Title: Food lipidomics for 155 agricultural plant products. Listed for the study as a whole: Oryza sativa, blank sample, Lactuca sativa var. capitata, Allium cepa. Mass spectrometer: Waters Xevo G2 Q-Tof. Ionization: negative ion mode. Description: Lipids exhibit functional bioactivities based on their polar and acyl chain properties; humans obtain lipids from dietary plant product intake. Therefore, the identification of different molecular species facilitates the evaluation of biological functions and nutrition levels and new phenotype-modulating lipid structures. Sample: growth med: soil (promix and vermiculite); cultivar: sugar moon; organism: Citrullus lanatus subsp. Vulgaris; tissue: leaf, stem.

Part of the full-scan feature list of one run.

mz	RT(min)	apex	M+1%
122.033	12.60	1.9e2	-
187.943	12.62	4.0e2	-
231.933	12.62	3.1e2	-
195.811	12.63	3.5e2	-
144.881	12.63	2.5e2	-
320.721	12.63	4.6e2	-
697.482	12.63	2.8e2	-
672.476	12.64	3.0e2	-
142.884	12.64	3.7e2	-
134.038	12.65	2.0e2	-
124.055	12.65	2.1e2	-
146.968	12.66	6.8e2	-
142.887	12.67	3.9e2	-
138.022	12.67	2.4e2	-
692.439	12.67	2.0e2	-
255.819	12.67	2.0e2	-
123.058	12.68	2.1e2	-
137.013	12.68	2.0e2	-
670.460	12.68	3.8e2	-
756.436	12.68	3.4e2	-
754.434	12.69	3.6e2	-
243.897	12.69	2.8e2	-
255.826	12.69	2.2e2	-
122.035	12.69	2.0e2	-
694.448	12.69	4.0e2	-
320.723	12.70	2.5e2	-
107.022	12.70	2.5e2	-
106.045	12.70	2.4e2	-
696.468	12.70	2.3e2	-
243.903	12.70	2.2e2	-
691.431	12.70	4.8e2	-
695.471	12.71	3.8e2	-
144.886	12.71	3.1e2	-
137.008	12.71	3.0e2	-
160.842	12.71	2.1e2	-
255.824	12.72	4.1e2	-
195.811	12.73	3.6e2	-
320.717	12.73	3.1e2	-
182.838	12.73	1.9e2	-
216.881	12.73	2.2e2	-
221.840	12.74	4.3e2	-
199.808	12.74	1.9e2	-
144.879	12.74	4.9e2	-
197.810	12.74	4.2e2	-
692.447	12.74	2.4e2	-
691.421	12.75	4.6e2	-
670.452	12.75	4.0e2	-
261.897	12.76	1.9e2	-
299.208	12.76	3.5e2	-
106.040	12.76	3.0e2	-
160.844	12.76	2.4e2	-
243.896	12.76	4.5e2	-
670.443	12.77	3.0e2	-
144.881	12.77	4.2e2	-
219.845	12.78	5.7e2	-
218.880	12.78	2.1e2	-
322.717	12.78	4.6e2	-
243.901	12.78	4.3e2	-
179.849	12.78	2.0e2	-
257.819	12.79	2.9e2	-
691.430	12.79	5.0e2	-
124.055	12.79	2.0e2	-
216.884	12.80	2.4e2	-
695.463	12.81	6.1e2	25
698.475	12.81	2.5e2	-
157.933	12.81	2.0e2	-
672.484	12.82	3.9e2	-
116.025	12.82	2.4e2	-
123.060	12.82	2.3e2	-
219.847	12.83	5.2e2	-
124.050	12.83	2.2e2	-
142.887	12.84	2.6e2	-
324.715	12.84	2.0e2	-
255.824	12.84	3.1e2	-
142.876	12.84	2.7e2	-
245.894	12.84	2.7e2	-
243.899	12.85	5.0e2	-
261.896	12.85	1.9e2	-
121.041	12.85	3.3e2	-
694.452	12.86	4.0e2	-
216.884	12.86	3.5e2	-
697.489	12.86	3.4e2	-
692.440	12.86	2.6e2	-
162.840	12.87	2.8e2	-
693.451	12.87	7.2e2	-
134.037	12.87	2.3e2	-
189.860	12.87	2.2e2	-
148.049	12.89	2.9e2	-
650.369	12.89	2.1e2	-
691.430	12.90	4.5e2	-
187.863	12.90	3.6e2	-
697.478	12.91	2.1e2	-
695.471	12.91	4.0e2	-
127.051	12.91	2.3e2	-
698.490	12.92	3.1e2	-
107.028	12.92	2.9e2	-
819.521	12.92	2.6e2	-
182.839	12.92	2.4e2	-
320.714	12.92	4.3e2	-
137.008	12.92	2.3e2	-
695.459	12.93	3.6e2	-
191.857	12.93	3.4e2	-
100.933	12.93	5.6e2	-
136.054	12.93	2.8e2	-
174.956	12.94	6.2e2	-
671.459	12.94	6.0e2	-
670.463	12.94	3.4e2	-
182.839	12.94	2.4e2	-
146.967	12.95	5.2e2	-
144.056	12.95	2.8e2	-
160.842	12.95	2.4e2	-
304.917	12.95	4.2e2	-
148.055	12.95	2.3e2	-
146.964	12.95	5.3e2	-
221.844	12.95	3.9e2	-
696.472	12.95	2.1e2	-
158.974	12.96	3.4e2	-
318.716	12.96	2.6e2	-
174.959	12.97	5.9e2	-
670.453	12.97	4.4e2	-
121.040	12.97	3.2e2	-
243.901	12.97	2.1e2	-
130.043	12.97	2.1e2	-
100.936	12.97	4.1e2	-
136.052	12.98	2.6e2	-
134.036	12.98	2.4e2	-
189.865	12.98	2.1e2	-
672.464	12.99	3.3e2	-
320.718	12.99	3.5e2	-
130.040	13.00	2.1e2	-
142.885	13.00	4.2e2	-
691.434	13.00	3.5e2	-
304.914	13.00	2.4e2	-
671.459	13.01	5.1e2	-
106.040	13.01	1.9e2	-
189.860	13.01	3.7e2	-
137.012	13.01	3.0e2	-
670.449	13.01	2.7e2	-
130.967	13.02	2.7e2	-
146.877	13.02	2.2e2	-
146.963	13.03	5.4e2	-
670.460	13.03	2.6e2	-
320.714	13.05	3.7e2	-
158.977	13.05	1.9e2	-
324.720	13.06	2.3e2	-
219.842	13.06	4.1e2	-
144.885	13.06	2.7e2	-
174.956	13.06	5.4e2	-
304.913	13.07	2.6e2	-
162.840	13.08	3.8e2	-
180.922	13.08	2.7e2	-
107.024	13.08	2.5e2	-
320.719	13.08	3.5e2	-
130.968	13.09	2.4e2	-
134.036	13.09	2.2e2	-
141.866	13.09	2.0e2	-
219.846	13.09	4.8e2	-
136.055	13.09	2.3e2	-
255.827	13.10	3.0e2	-
144.883	13.10	2.2e2	-
197.808	13.10	1.9e2	-
195.806	13.10	1.9e2	-
261.890	13.12	2.6e2	-
132.872	13.12	2.4e2	-
322.718	13.13	4.4e2	-
691.436	13.13	2.3e2	-
210.950	13.13	2.2e2	-
695.460	13.13	2.0e2	-
197.804	13.13	2.4e2	-
130.040	13.13	2.4e2	-
320.721	13.14	2.7e2	-
191.947	13.14	2.2e2	-
180.924	13.15	3.2e2	-
819.531	13.15	2.5e2	-
136.051	13.15	2.2e2	-
243.899	13.15	2.0e2	-
168.883	13.16	3.4e2	-
106.041	13.16	2.4e2	-
187.862	13.17	3.8e2	-
322.714	13.17	4.0e2	-
169.879	13.17	3.1e2	-
257.821	13.17	2.7e2	-
318.719	13.17	2.5e2	-
141.869	13.17	2.0e2	-
137.011	13.17	3.8e2	-
221.843	13.18	4.7e2	-
174.958	13.18	3.8e2	-
132.862	13.18	4.2e2	-
182.922	13.18	2.4e2	-
144.880	13.19	4.4e2	-
197.804	13.19	2.7e2	-
160.842	13.20	3.9e2	-
146.963	13.20	2.8e2	-
216.876	13.20	2.3e2	-
210.953	13.20	2.1e2	-
134.865	13.21	3.8e2	-
671.465	13.21	4.8e2	-
324.715	13.23	3.5e2	-
197.806	13.23	3.9e2	-
160.838	13.23	2.2e2	-
189.860	13.23	5.0e2	-
669.452	13.24	3.4e2	30
107.025	13.24	2.1e2	-
180.842	13.25	7.3e2	-
180.840	13.25	7.2e2	-
221.844	13.25	3.5e2	-
182.919	13.25	3.4e2	-
123.052	13.25	2.6e2	-
199.805	13.25	2.2e2	-
142.884	13.26	2.0e2	-
168.907	13.27	3.3e2	-
278.739	13.27	3.2e2	-
174.954	13.27	2.5e2	-
195.811	13.28	4.3e2	-
137.011	13.28	2.9e2	-
276.740	13.28	2.3e2	-
322.715	13.28	3.2e2	-
210.951	13.28	2.8e2	-
134.037	13.29	3.1e2	-
141.866	13.29	2.2e2	-
142.877	13.29	1.9e2	-
255.820	13.30	2.5e2	-
168.887	13.30	2.4e2	-
112.999	13.30	1.9e2	-
221.844	13.30	4.8e2	-
219.848	13.31	5.8e2	-
278.740	13.31	4.3e2	-
144.879	13.31	2.4e2	-
180.843	13.31	7.2e2	-
174.954	13.31	2.2e2	-
243.900	13.32	4.0e2	-
232.763	13.32	2.8e2	-
136.053	13.33	3.1e2	-
197.804	13.33	3.0e2	-
182.922	13.33	2.8e2	-
180.923	13.33	5.0e2	-
206.975	13.33	2.9e2	-
322.725	13.34	2.4e2	-
180.839	13.34	5.7e2	-
162.841	13.34	3.8e2	-
206.972	13.34	3.4e2	-
134.865	13.35	6.9e2	-
121.041	13.35	2.7e2	-
160.844	13.35	2.6e2	-
189.859	13.35	3.2e2	-
320.708	13.35	3.0e2	-
255.822	13.35	2.3e2	-
109.040	13.36	6.8e2	-
187.860	13.36	3.7e2	-
132.868	13.38	7.1e2	-
148.052	13.38	2.2e2	-
168.889	13.38	2.0e2	-
322.716	13.38	2.6e2	-
168.887	13.38	2.5e2	-
144.882	13.38	1.9e2	-
142.886	13.39	2.0e2	-
137.036	13.39	2.1e2	-
160.840	13.40	4.1e2	-
134.034	13.40	2.5e2	-
182.923	13.41	4.2e2	-
199.803	13.41	5.1e2	-
320.718	13.41	3.7e2	-
276.746	13.42	2.4e2	-
174.958	13.43	4.5e2	-
278.744	13.43	2.1e2	-
180.840	13.44	5.9e2	-
219.845	13.44	5.0e2	-
255.825	13.44	2.4e2	-
137.010	13.44	2.8e2	-
162.838	13.44	2.7e2	-
136.049	13.44	2.0e2	-
144.883	13.44	3.2e2	-
322.717	13.44	3.0e2	-
136.862	13.44	3.0e2	-
125.872	13.44	2.1e2	-
160.844	13.45	3.8e2	-
305.943	13.46	2.1e2	-
257.816	13.46	2.0e2	-
243.901	13.47	3.3e2	-
261.896	13.47	2.6e2	-
141.868	13.47	3.2e2	-
219.849	13.48	7.3e2	-
180.923	13.48	6.4e2	-
341.047	13.48	2.8e2	-
142.880	13.48	2.7e2	-
136.859	13.49	3.1e2	-
168.889	13.49	1.9e2	-
123.055	13.49	2.8e2	-
107.028	13.49	2.2e2	-
174.955	13.49	2.1e2	-
176.846	13.50	4.2e2	-
210.946	13.50	3.8e2	-
195.813	13.51	2.7e2	-
136.050	13.51	2.4e2	-
219.847	13.51	5.8e2	-
195.809	13.51	3.5e2	-
232.764	13.51	2.0e2	-
160.844	13.52	2.9e2	-
320.715	13.52	4.3e2	-
134.866	13.53	7.1e2	-
206.974	13.54	3.0e2	-
257.820	13.54	1.9e2	-
146.967	13.54	2.4e2	-
137.008	13.55	4.4e2	-
178.974	13.55	2.7e2	-
136.863	13.55	2.5e2	-
322.711	13.56	3.8e2	-
210.951	13.56	3.4e2	-
182.836	13.56	2.3e2	-
109.037	13.57	3.3e2	-
255.823	13.57	2.0e2	-
187.854	13.57	5.7e2	-
134.036	13.57	2.1e2	-
144.879	13.58	5.0e2	-
182.922	13.58	4.2e2	-
214.879	13.58	2.1e2	-
210.890	13.58	1.9e2	-
178.978	13.58	2.5e2	-
137.011	13.58	2.1e2	-
189.859	13.58	2.0e2	-
219.850	13.59	6.4e2	-
187.862	13.59	2.9e2	-
180.925	13.60	4.7e2	-
243.903	13.60	2.2e2	-
160.842	13.60	3.5e2	-
136.861	13.60	2.4e2	-
274.740	13.60	2.2e2	-
197.808	13.61	5.9e2	-
670.448	13.61	3.1e2	-
234.760	13.62	2.2e2	-
148.050	13.62	1.9e2	-
146.964	13.62	2.8e2	-
221.842	13.63	6.4e2	-
210.951	13.63	4.2e2	-
107.025	13.63	2.1e2	-
109.042	13.64	6.2e2	-
322.714	13.64	2.9e2	-
257.822	13.64	2.7e2	-
141.869	13.64	2.4e2	-
671.464	13.64	2.1e2	-
180.923	13.64	3.6e2	-
134.034	13.64	3.3e2	-
278.742	13.64	2.2e2	-
123.056	13.64	2.1e2	-
219.846	13.65	6.7e2	-
106.039	13.65	2.3e2	-
324.712	13.65	3.9e2	-
178.975	13.65	2.7e2	-
243.901	13.66	3.5e2	-
137.007	13.66	2.2e2	-
100.934	13.67	2.8e2	-
136.867	13.67	2.1e2	-
180.840	13.67	6.9e2	-
206.973	13.67	3.8e2	-
180.843	13.68	5.6e2	-
322.717	13.68	4.2e2	-
134.864	13.68	4.7e2	-
144.880	13.68	1.9e2	-
159.892	13.69	3.1e2	-
320.718	13.69	3.0e2	-
141.872	13.69	2.4e2	-
261.890	13.69	2.3e2	-
187.862	13.69	4.0e2	-
219.847	13.70	5.8e2	-
134.034	13.70	2.4e2	-
256.948	13.70	2.2e2	-
223.840	13.71	2.4e2	-
199.807	13.71	3.3e2	-
162.838	13.71	2.9e2	-
182.923	13.72	4.2e2	-
168.891	13.72	3.2e2	-
189.861	13.72	2.2e2	-
174.961	13.72	2.1e2	-
221.844	13.72	4.6e2	-
195.810	13.72	4.1e2	-
324.718	13.72	2.0e2	-
180.844	13.73	5.8e2	-
168.887	13.73	2.1e2	-
142.878	13.74	4.7e2	-
187.858	13.74	2.5e2	-
320.714	13.75	3.2e2	-
125.872	13.75	2.1e2	-
180.840	13.75	5.4e2	-
261.892	13.75	2.4e2	-
132.871	13.76	4.0e2	-
106.040	13.76	3.2e2	-
109.040	13.76	7.0e2	-
243.903	13.76	3.5e2	-
669.446	13.77	2.4e2	-
221.845	13.77	6.8e2	-
245.898	13.77	2.2e2	-
197.811	13.77	6.4e2	-
199.810	13.77	3.7e2	-
132.867	13.78	5.6e2	-
219.845	13.78	5.6e2	-
180.837	13.78	4.5e2	-
123.058	13.78	2.1e2	-
120.056	13.81	2.8e2	-
174.955	13.81	2.4e2	-
100.931	13.81	1.9e2	-
